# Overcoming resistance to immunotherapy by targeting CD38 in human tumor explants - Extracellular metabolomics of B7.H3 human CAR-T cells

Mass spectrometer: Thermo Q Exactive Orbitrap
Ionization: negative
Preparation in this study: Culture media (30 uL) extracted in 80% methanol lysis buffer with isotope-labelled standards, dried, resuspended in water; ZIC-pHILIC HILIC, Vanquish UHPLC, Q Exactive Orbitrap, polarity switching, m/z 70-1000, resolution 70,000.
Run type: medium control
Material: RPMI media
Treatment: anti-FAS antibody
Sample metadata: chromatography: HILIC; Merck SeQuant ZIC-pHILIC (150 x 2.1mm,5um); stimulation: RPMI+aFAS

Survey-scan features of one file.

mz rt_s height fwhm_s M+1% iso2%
283.039 143 3.6e5 15 - -
115.004 143 2.5e5 14 - -
112.985 145 1.4e6 11 - -
121.052 145 2.7e5 5 - -
199.007 147 1.3e6 15 8 -
125.024 148 2.5e6 12 6 -
176.071 148 1.8e6 33 - -
162.894 149 1.1e6 11 - -
160.897 150 1.1e6 12 - -
120.901 150 1.0e6 12 - -
143.035 150 2.1e5 11 - -
149.001 152 1.5e6 11 5 -
228.033 152 6.2e5 20 - -
164.891 152 3.2e5 13 - -
113.024 153 3.7e5 15 - -
151.040 153 3.3e5 26 - -
138.019 153 2.6e5 20 - -
171.012 154 2.1e6 13 8 5
121.029 154 1.7e6 11 6 -
194.905 154 4.3e5 56 - -
137.024 154 2.5e5 16 - -
182.082 155 3.2e5 29 - -
74.991 155 2.5e5 12 - -
135.045 155 2.3e5 38 - -
227.997 155 2.1e5 12 - -
92.022 156 2.9e5 9 - -
232.924 157 3.3e5 11 - -
239.019 159 5.2e5 14 - -
241.073 159 4.9e5 18 13 -
131.071 160 6.0e5 31 - -
83.014 161 5.1e5 11 - -
366.032 161 3.0e5 26 - -
129.019 162 1.3e6 13 8 -
74.025 162 6.1e5 26 - -
165.055 162 5.2e5 18 - -
229.958 162 2.2e5 9 - -
143.071 163 2.9e5 52 - -
483.116 163 2.7e5 51 21 -
139.007 165 8.9e5 8 - -
393.041 165 2.5e5 19 24 -
98.025 166 9.5e5 40 - -
321.091 166 4.0e5 23 20 -
385.140 166 3.2e5 16 - -
172.098 166 2.5e5 35 - -
154.998 167 6.8e5 11 - -
214.048 167 3.5e5 25 - -
217.035 168 4.4e5 15 - -
223.072 168 3.2e5 15 - -
220.936 168 2.0e5 138 - -
209.093 169 3.4e5 16 - -
298.913 169 2.9e5 56 - -
241.119 169 2.3e5 31 - -
208.061 169 2.1e5 28 - -
226.018 172 1.9e6 12 - -
139.007 172 1.7e6 9 4 4
242.013 172 1.1e6 14 9 -
232.924 172 6.5e5 5 - -
158.082 174 1.6e6 24 8 -
105.019 174 6.6e5 10 - -
194.049 174 3.0e5 19 - -
109.029 175 5.9e5 10 - -
258.921 175 5.6e5 149 - -
209.045 177 5.8e5 20 - -
178.042 177 2.7e5 10 - -
185.045 177 2.2e5 27 - -
156.066 178 3.7e5 26 - -
91.055 178 2.4e5 15 - -
203.083 178 2.2e5 22 - -
420.141 180 2.1e5 10 - -
125.035 181 2.0e6 14 7 -
241.083 181 1.1e6 14 10 -
200.033 181 6.5e5 16 11 -
144.045 181 6.3e5 16 - -
258.007 181 4.2e5 12 - -
179.048 181 2.2e5 20 - -
203.002 182 3.2e5 13 - -
188.093 182 3.2e5 23 - -
190.054 182 3.1e5 19 21 -
197.009 182 2.1e5 12 - -
158.925 182 2.1e5 12 - -
122.033 183 2.3e6 7 - -
188.035 183 9.9e5 14 - -
423.123 183 9.1e5 31 23 -
186.040 183 3.1e5 16 - -
247.028 183 3.0e5 12 - -
357.061 183 3.0e5 17 - -
297.025 183 2.4e5 16 - -
172.040 183 2.2e5 16 - -
293.106 184 3.6e5 15 - -
595.139 184 3.2e5 12 - -
142.051 184 3.2e5 13 - -
165.019 184 3.1e5 55 - -
172.025 184 2.6e5 14 - -
211.058 185 2.3e5 20 - -
298.942 187 4.2e5 6 - -
439.090 187 2.1e5 25 - -
165.078 188 7.8e5 14 10 -
162.056 188 3.8e5 18 - -
682.210 189 6.4e5 15 37 -
95.025 189 6.2e5 9 - -
